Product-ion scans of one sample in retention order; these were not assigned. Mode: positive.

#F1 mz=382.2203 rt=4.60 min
strong (>30%): 87.0454 89.0607 133.0872 177.1140
medium (5-30%): 83.0508 90.0661 99.0462 111.0455 122.0662 134.0929 144.0805 155.0733 166.0926 175.0994 188.1051 197.1127 219.1249 221.1393 241.1387 261.1374 263.1496 305.1581
weak (<5%): 80.0560 102.0672 173.0816 195.1205 199.0956 349.1877

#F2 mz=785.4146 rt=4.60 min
strong (>30%): 785.4136
weak (<5%): 87.0447 89.0594 133.0851 349.1847 355.9605 570.2496 647.1660 764.4338 765.4375 766.4434 781.4639 782.4586

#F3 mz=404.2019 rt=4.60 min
strong (>30%): 404.2022
medium (5-30%): 89.0617 401.6942
weak (<5%): 91.0770 99.0467 111.0453 129.0583 133.0851 134.0904 166.0910 177.1142 186.0863 187.0934 208.1021 218.1164 230.1141 233.0738 252.1244 287.1455 305.1631 318.1710 349.1896 380.1807 391.1977 393.2054 393.7169 401.1933 402.1948

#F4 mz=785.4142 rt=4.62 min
strong (>30%): 785.4139
weak (<5%): 87.0445 111.0496 292.8687 323.1142 350.1416 360.9566 361.0464 400.8380 447.0722 527.1167 552.2209 554.2412 560.2843 570.2373 576.0445 581.6975 611.3042 615.0947 627.0770 641.9843 644.1658 764.4346 765.4482 771.1344 781.4708 782.4678 783.4645

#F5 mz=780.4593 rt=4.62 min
strong (>30%): 89.0595 763.4316 780.4583
medium (5-30%): 87.0426 117.0899 133.0851 134.9935 155.0744 177.1170 178.1173 184.0701 324.1389 326.0779 331.1775 341.9521 351.8131 375.2129 435.5330 554.2541 581.9535 622.0247 678.4297 691.2127 693.9849 701.6180 722.1959 764.4328 778.0729

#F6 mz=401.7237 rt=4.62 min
strong (>30%): 89.0605 133.0873 189.0445 197.1095 274.1375 305.1543 339.0844 347.1696 393.2054
medium (5-30%): 124.0820 124.9936 127.9901 134.0937 161.0648 174.0927 216.0878 219.1266 221.1436 228.9753 229.0869 349.1826 362.2171 367.9942 373.7137 375.1961 392.1903 393.7108 394.2159

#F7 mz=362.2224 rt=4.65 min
strong (>30%): 80.0557 89.0613 133.0874
medium (5-30%): 90.0645 102.0685 111.0726 124.0800 142.0883 146.0940 155.0993 177.1134 178.1172 199.1264
weak (<5%): 87.0431 88.0218 103.0705 134.0896 164.1103 175.0942 186.1121 200.0367 218.9708 221.1401 240.9893 241.1097 254.1152 319.0748 342.1674

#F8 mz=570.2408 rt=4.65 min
strong (>30%): 570.2402
medium (5-30%): 498.2044 516.2133 552.2267
weak (<5%): 148.0045 204.9744 205.9796 248.0209 251.1786 268.0427 361.1408 397.2006 418.1356 460.1778 462.1621 468.1800 480.2165 499.1984 504.2115 517.2164 534.2184 535.2217 538.2286 551.2514 553.2311 554.2373 554.2731 555.2183

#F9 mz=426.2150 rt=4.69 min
strong (>30%): 426.2148
medium (5-30%): 89.0614 423.7047
weak (<5%): 87.0452 99.0483 129.0629 133.0851 186.0858 189.0452 199.1262 208.1013 230.1119 252.1217 274.1393 296.1486 305.1557 331.1706 340.1588 347.1620 391.1924 393.2148 401.1929 415.2244 415.7273 416.2442 423.2148 424.2207 424.7097

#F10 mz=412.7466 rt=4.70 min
strong (>30%): 89.0614 133.0871 177.1154 347.1817
medium (5-30%): 87.0458 99.0444 111.0453 131.0685 146.0389 166.0965 186.0911 188.1088 197.1122 207.1220 208.1004 241.1409 252.1267 254.1429 285.1637 303.1458 305.1566 311.1514 349.1868 391.1945 393.2064 404.2330 409.2305 412.7416

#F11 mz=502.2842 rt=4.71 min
strong (>30%): 126.0228 466.2617
medium (5-30%): 89.0618 133.0887 159.1175 177.1145 199.1502 281.2252 295.2430 305.2247 323.2405 341.2475 448.2519 449.2531 467.2643 468.2640 484.2701 485.2776
weak (<5%): 145.1023 155.0772 161.0953 195.1221 221.1342 256.2135 299.2398 324.2391 342.2487 450.2649

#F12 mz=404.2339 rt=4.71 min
strong (>30%): 89.0611 133.0853 144.0786
medium (5-30%): 87.0447 117.0929 122.0659 129.0561 145.0204 155.0735 166.0926 177.1144 188.1058 189.0410 196.0879 210.1179 219.1192 233.0717 264.1230 276.1557 284.1429 298.1657 327.1984 384.7372 394.2073 395.2268
weak (<5%): 309.1884 359.1823 381.7011

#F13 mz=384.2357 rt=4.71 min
strong (>30%): 89.0606 133.0866 177.1144
medium (5-30%): 80.0555 87.0462 102.0688 107.0732 111.0740 124.0801 134.0917 146.0936 155.0988 164.1054 178.1154 199.1272 221.1413 239.1478
weak (<5%): 90.0652 131.0742 142.0909 151.0962 156.1039 175.0990 219.1237 327.1995 340.2227 361.1166

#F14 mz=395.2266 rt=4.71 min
strong (>30%): 89.0610 133.0872 144.0788 177.1134
medium (5-30%): 80.0556 90.0660 102.0697 124.0833 166.0928 175.0980 188.1040 199.1269 210.1179 232.1312 243.1537 305.1542 384.2400 393.2975
weak (<5%): 87.0432 135.1023 155.1034 178.1179 200.1319 221.1395 251.1781 252.1288 336.9466 339.1601

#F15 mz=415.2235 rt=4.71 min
strong (>30%): 89.0617 133.0875
medium (5-30%): 83.0486 87.0458 111.0445 147.9871 151.0268 175.0960 179.1209 192.9832 199.0960 208.1007 209.1100 230.1149 242.1438 252.1263 261.1338 264.0727 267.1147 296.1522 305.1188 313.2020 323.1684 335.1207 346.0826 348.1520 370.2213 413.2451

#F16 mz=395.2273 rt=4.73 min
strong (>30%): 89.0612 133.0876 144.0800 166.0907 177.1145
medium (5-30%): 80.0548 102.0679 111.0742 155.1021 176.0818 178.1236 188.1021 199.0963 199.1305 210.1156 217.1075 221.1378 232.1292 239.1660 243.1522 255.1211 265.1700 279.1194 292.1247 296.0963 372.6780 389.6837 393.3034

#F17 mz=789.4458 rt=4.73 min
strong (>30%): 789.4470
medium (5-30%): 785.4161
weak (<5%): 89.0586 104.1099 135.0907 152.0715 184.0770 227.1408 283.1806 301.1469 399.9928 440.2796 454.9361 477.8272 478.2740 490.1423 512.0576 560.8456 585.1890 620.1801 625.6292 626.0308 642.0779 658.4991 698.6825 785.4786 786.4186 786.5062

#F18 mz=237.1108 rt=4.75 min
strong (>30%): 237.1102
medium (5-30%): 79.0536 107.0205 108.0124 109.9304 123.0415 124.0471 137.0613 151.0449 156.9800 165.0557 165.9042 172.9467 179.0757 183.9109 187.0926 193.0919 196.0407 203.1092 214.8694 219.0426 219.0733 225.1233
weak (<5%): 132.9510 226.9253

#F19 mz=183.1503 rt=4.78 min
strong (>30%): 156.1400 183.1521
medium (5-30%): 75.9533 94.0194 97.9694 99.0467 113.9647 129.9664 141.9593 146.0739 154.0830 157.1399 159.9696
weak (<5%): 90.9035 115.0569 117.9472 123.0433 124.9982 125.9632 133.9560 140.9338 145.1069 165.1268 176.9746 181.0793

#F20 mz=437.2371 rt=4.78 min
strong (>30%): 87.0456 89.0607 111.0441 133.0874 155.0729
medium (5-30%): 81.0347 83.0506 129.0584 134.0905 166.0940 177.1159 186.0975 187.0975 208.1015 217.1193 219.1206 243.1248 252.1309 274.1549 318.1680 349.1853 391.2079 393.2051 394.2159 419.2123 434.3486 435.2424 437.2342

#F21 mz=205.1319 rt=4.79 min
strong (>30%): 205.1303
medium (5-30%): 111.0458 116.9844 134.0378 150.0459 165.0483 169.0849 170.1238 178.1200 179.0153 179.1199 203.0616
weak (<5%): 132.9413 177.9555

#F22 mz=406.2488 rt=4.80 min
strong (>30%): 89.0611 133.0864 177.1133
medium (5-30%): 80.0552 87.0461 102.0676 124.0823 134.0882 146.0951 155.1013 221.1376
weak (<5%): 90.0624 111.0730 117.0899 120.0821 131.0739 164.1037 175.0992 178.1188 190.1213 199.1264 215.1413 219.1291 243.1523 249.1215 265.1659 277.1261

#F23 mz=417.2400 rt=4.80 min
strong (>30%): 89.0607 133.0875 144.0774 177.1115
medium (5-30%): 134.0916 146.0952 155.0968 166.0921 168.1078 175.0986 188.1038 199.1276 210.1171 232.1293 243.1500 283.1759 309.1874 310.1982 371.2386 417.2354
weak (<5%): 87.0428 102.0654 137.0612 178.1177 179.1258 183.1013 221.1413 320.0370

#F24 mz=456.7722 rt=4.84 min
strong (>30%): 87.0467 89.0609 133.0860 274.1391
medium (5-30%): 90.0683 99.0451 111.0445 125.0630 131.0722 134.0925 166.0922 177.1137 219.1239 230.1114 241.1357 263.1588 285.1682 305.1605 329.1854 349.1915 391.1942 393.2050 411.2224 434.1939 435.2231 437.2518 438.2302 448.2550

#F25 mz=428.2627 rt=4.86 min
strong (>30%): 89.0606 133.0866 177.1138
medium (5-30%): 80.0557 87.0452 102.0683 124.0803 131.0717 134.0924 155.1004 159.1105 199.1281 221.1390 265.1682
weak (<5%): 75.0343 90.0647 112.0819 117.0933 135.0939 142.0891 161.1159 164.1091 168.1080 175.0952 245.0712 305.1602 368.1230 426.2191

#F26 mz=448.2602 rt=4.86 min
strong (>30%): 87.0453 89.0610 133.0876 144.0796 188.1052 232.1286 439.2581
medium (5-30%): 90.0619 111.0442 129.0471 131.0699 145.0214 155.1015 166.0907 173.0786 177.1147 196.0887 197.1117 199.1269 210.1195 217.1100 221.1394 254.1422 263.1432 276.1531 293.1433 371.2285 439.7593

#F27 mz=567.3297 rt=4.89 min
strong (>30%): 89.0609 133.0863 177.1119 534.2198
medium (5-30%): 95.0508 111.0466 131.0720 175.0952 178.1135 195.1216 199.1012 221.1372 243.1225 283.1747 287.1451 309.1970 331.1798 375.2049 419.2372 459.2818 463.2527 506.2309 516.2070 535.2266 546.3171 552.2303 553.2322 564.2919

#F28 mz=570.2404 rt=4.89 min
strong (>30%): 89.0609 133.0872 570.2402
medium (5-30%): 87.0457 131.0702 151.0991 177.1141 195.1256 239.1461 243.1226 287.1472 327.1982 331.1737 516.2035 534.2167 552.2288 553.2348 567.3079 567.8068 568.2204 568.3025
weak (<5%): 155.0720 240.1472 371.2275 375.2049 488.2228 519.2085 535.2284

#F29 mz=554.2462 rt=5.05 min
strong (>30%): 480.2758 518.2227 536.2327 554.2451
medium (5-30%): 126.0229 462.2659 498.2918 500.2136 501.2256 519.2270 537.2338
weak (<5%): 171.1157 173.1302 177.1246 204.9711 213.1631 222.9868 274.0434 337.2549 355.2627 463.2863 481.2770 499.2593 499.7540 502.2127 508.2572 516.2916 520.2042

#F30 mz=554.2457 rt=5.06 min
strong (>30%): 536.2357 554.2479
medium (5-30%): 126.0222 337.2563 462.2697 480.2801 498.2906 500.2172 518.2258 519.2291 537.2417 538.2390
weak (<5%): 157.1041 161.1346 163.9700 185.1324 197.1289 246.0073 319.2435 355.2574 454.2665 481.2739 491.2548 499.2599 501.2220 508.2606 516.3060 520.2338

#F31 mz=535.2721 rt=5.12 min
strong (>30%): 126.0230 148.0045 462.2674 480.2767 498.2849 499.2553 518.2247
medium (5-30%): 133.0856 147.1183 157.1065 161.1341 199.1488 335.2348 337.2543 338.2552 355.2619 373.2750 460.2558 481.2823 490.2409 499.7506 500.2207 502.2650 508.2555 508.7587 519.2270 520.2206 520.2728

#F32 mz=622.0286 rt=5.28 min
strong (>30%): 622.0285
medium (5-30%): 540.0058
weak (<5%): 212.9172 225.9336 227.9286 229.9210 243.9402 245.9362 246.9213 247.9316 248.9145 254.9296 267.9408 269.9376 274.9326 285.9513 287.9471 289.9417 311.9493 331.9536 353.9582 393.9716 415.9689 455.9853 475.9920 477.9851 541.0065 558.0115

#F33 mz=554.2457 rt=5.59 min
strong (>30%): 554.2457
medium (5-30%): 500.2121 501.2186 518.2231 536.2346
weak (<5%): 184.0725 217.9788 246.0114 248.0264 266.0390 340.0887 372.1925 388.1981 390.0992 404.1151 406.1370 446.1664 448.1638 480.1822 484.1801 498.1958 502.2099 519.2268 520.2184 537.2382 538.2426

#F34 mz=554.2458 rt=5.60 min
strong (>30%): 554.2461
medium (5-30%): 500.2144 501.2166 518.2243 519.2285 536.2380 537.2351
weak (<5%): 184.0706 204.9730 206.9828 217.9853 222.9825 246.0098 248.0275 264.0201 393.1180 404.1238 406.1371 446.1675 482.2048 484.1852 498.1941 502.2154 504.2071 520.2192 521.2216 538.2396 538.2804

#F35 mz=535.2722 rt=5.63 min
strong (>30%): 148.0043 337.2545 462.2672 463.2722 480.2782 498.2870 500.2144
medium (5-30%): 126.0229 199.1483 208.0655 213.1635 319.2434 338.2523 395.2545 413.2683 464.2676 481.2415 481.2823 481.7405 482.2483 484.2470 499.2939 501.2224 502.2555 516.2988 518.2283 519.2277 520.2701

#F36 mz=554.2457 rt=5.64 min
strong (>30%): 554.2457
medium (5-30%): 500.2146 501.2182 518.2239 536.2333
weak (<5%): 205.9791 217.9834 248.0247 266.0363 406.1377 408.1527 446.1695 482.2043 484.1783 498.2038 502.2135 519.2275 520.2236 534.3146 537.2360 538.2363

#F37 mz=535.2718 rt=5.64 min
strong (>30%): 148.0043 337.2529 462.2672 480.2794 484.2467 500.2135
medium (5-30%): 126.0220 199.1504 208.0638 209.1333 213.1655 227.1433 241.1943 319.2445 413.2665 463.2707 464.2574 481.2399 481.2762 481.7385 482.2621 498.2883 501.2181 502.2584 516.3011 518.2249 519.2292 520.2684

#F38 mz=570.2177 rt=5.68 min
strong (>30%): 516.1840 534.1968 570.2185
medium (5-30%): 147.1167 184.0796 253.1937 282.0066 290.0123 341.1761 514.1663 515.1914 517.1929 518.1841 533.1821 535.1993 551.2245 552.2009 554.2516 568.2159
weak (<5%): 131.0886 262.9848 295.0987 404.0932 496.1644 500.2176 503.1875 536.2111 550.1984

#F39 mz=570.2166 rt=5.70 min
strong (>30%): 516.1849 570.2194
medium (5-30%): 159.1175 184.0737 253.1958 353.0493 461.1457 479.1696 496.1458 500.1566 514.1678 515.1941 517.1952 518.1757 518.2212 533.1949 534.1937 535.2033 551.2036 552.2020 554.2546 566.3232 568.2381 568.3314
weak (<5%): 135.1168 337.2637 420.0905 553.2245

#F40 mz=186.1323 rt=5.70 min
strong (>30%): 163.1157
medium (5-30%): 75.0264 99.0617 123.1182 127.0967 145.1036 181.1264 186.1287
weak (<5%): 77.0051 79.0223 83.0877 89.0467 95.0141 109.1119 117.0730 121.1023 124.1261 125.0902 125.1307 127.9681 129.0910 131.0614 146.9622 164.1202 167.1462 182.1231

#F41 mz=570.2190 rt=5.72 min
strong (>30%): 516.1848 570.2167
medium (5-30%): 133.0880 184.0742 253.1987 514.1833 517.1990 518.1881 534.1959 536.1894 536.2423 552.2081 554.1902 554.2464 567.3123 568.2296 568.3336
weak (<5%): 126.0214 159.1172 388.0633 419.2161 420.1317 500.2293 515.1707 518.2229 535.2101 538.2290 552.1624

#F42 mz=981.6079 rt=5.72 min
strong (>30%): 337.2520 462.2675 480.2780 498.2872 516.2958
medium (5-30%): 126.0215 197.1293 199.1478 208.0626 209.1326 213.1638 227.1412 248.0935 319.2399 338.2585 339.2574 356.1955 463.2687 464.2762 481.2806 482.2772 499.2903 500.2151 500.2838 517.3011 518.2207 518.3058 554.2552

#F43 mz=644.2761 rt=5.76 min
strong (>30%): 554.2458
medium (5-30%): 500.2113 518.2214 519.2264 536.2363 537.2493 552.2234 555.2449 556.2466 572.2480
weak (<5%): 225.1647 241.0725 272.1116 446.1606 462.2688 501.2201 502.2107 520.2158 534.1823 535.1985 539.2592 545.2325 553.2222 566.2490 571.2477 593.2126 624.3746 641.2684

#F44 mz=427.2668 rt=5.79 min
strong (>30%): 427.2652
medium (5-30%): 84.9605 107.0477 115.0511 119.0912 146.8839 159.1163 161.1291 209.0768 240.0853 243.0770 250.1076 278.1250 279.1950 283.1021 283.1678 289.1008 302.0430 311.0702 317.0693 328.9420 342.9883 347.1813 351.1820 369.2288 390.2633 424.7127 425.2103

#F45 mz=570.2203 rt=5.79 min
strong (>30%): 184.0752 516.1891 568.3281
medium (5-30%): 104.1062 125.0021 131.0050 169.0164 171.1161 185.0806 229.1581 253.1946 260.0828 285.0977 313.9340 342.2815 388.2262 461.0493 492.3413 498.1711 515.1945 517.1992 518.2293 526.5106 552.2327 553.2023 554.2600 555.2400 570.2217

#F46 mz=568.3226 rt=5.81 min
strong (>30%): 184.0754 566.3074 568.3212
medium (5-30%): 104.1065 124.9991 133.1000 149.1398 155.0939 166.0920 185.0769 194.0261 221.9537 249.1100 254.1993 260.9543 300.0922 321.1213 329.1849 346.1171 365.0864 399.2632 437.6993 463.1791 515.1652 516.1869 533.1990 534.1912 552.1988

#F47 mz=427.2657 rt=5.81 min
strong (>30%): 427.2631
medium (5-30%): 97.0667 121.0931 125.0234 147.1129 151.1151 182.0625 197.1353 230.9324 235.1273 247.0748 251.0843 259.1142 267.0256 282.0315 282.0855 294.9735 316.7680 319.2165 338.1674 347.1269 364.3622 377.1211 388.2579 393.2792 396.1398 407.0485 425.1865

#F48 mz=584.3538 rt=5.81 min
strong (>30%): 184.0733 552.3365 584.3573
medium (5-30%): 104.1072 120.0803 133.0887 135.1098 178.1182 185.0822 212.0937 313.2184 314.1548 396.0971 448.1786 514.2955 519.6832 536.2453 536.7404 539.5192 540.1924 545.3233 546.1370 554.2485 563.7474 567.9077 577.6923 582.2083 582.3341

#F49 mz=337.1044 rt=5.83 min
strong (>30%): 337.1029
medium (5-30%): 138.0633 162.0648 179.1144 185.0090 194.0839 201.9814 205.0420 229.0254 230.1593 231.0313 234.0123 237.8996 247.0442 254.9284 259.0599 264.1406 273.0286 277.1409 281.1497 281.1883 287.1201 299.0602 299.2027 322.3406 331.2352 335.1796 335.2350

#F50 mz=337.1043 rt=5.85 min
strong (>30%): 337.1050
medium (5-30%): 82.9456 105.0745 122.0973 147.0824 149.1310 169.1249 173.1342 205.0869 205.1194 206.0901 209.9445 221.0141 223.0936 224.9864 265.0676 273.9443 279.1162 279.1743 280.1169 284.1110 286.1326 299.2885 313.2291 318.1738 331.2130 335.2230 335.3049

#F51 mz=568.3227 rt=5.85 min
strong (>30%): 184.0745 566.3005 568.3274
medium (5-30%): 104.1094 164.0675 185.0760 213.0777 217.9751 218.0257 231.1404 243.0882 257.1828 346.1433 363.1583 407.1712 413.2302 413.2605 462.0840 515.1820 515.2358 516.1849 517.1799 521.1681 532.2408 534.2097 536.2351 539.1705 552.2357

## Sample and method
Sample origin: Mus musculus
Acquired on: maXis 4G
Preparation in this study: Plasma extracted with 100% methanol, lyophilized, resuspended in 50:50 methanol:water; undiluted and 10x dilution injected; LC-MS/MS on maXis 4G qTOF.
Setting: germ-free
Dose: undiluted
Extract: methanol
Material: portal vein blood plasma
Dataset: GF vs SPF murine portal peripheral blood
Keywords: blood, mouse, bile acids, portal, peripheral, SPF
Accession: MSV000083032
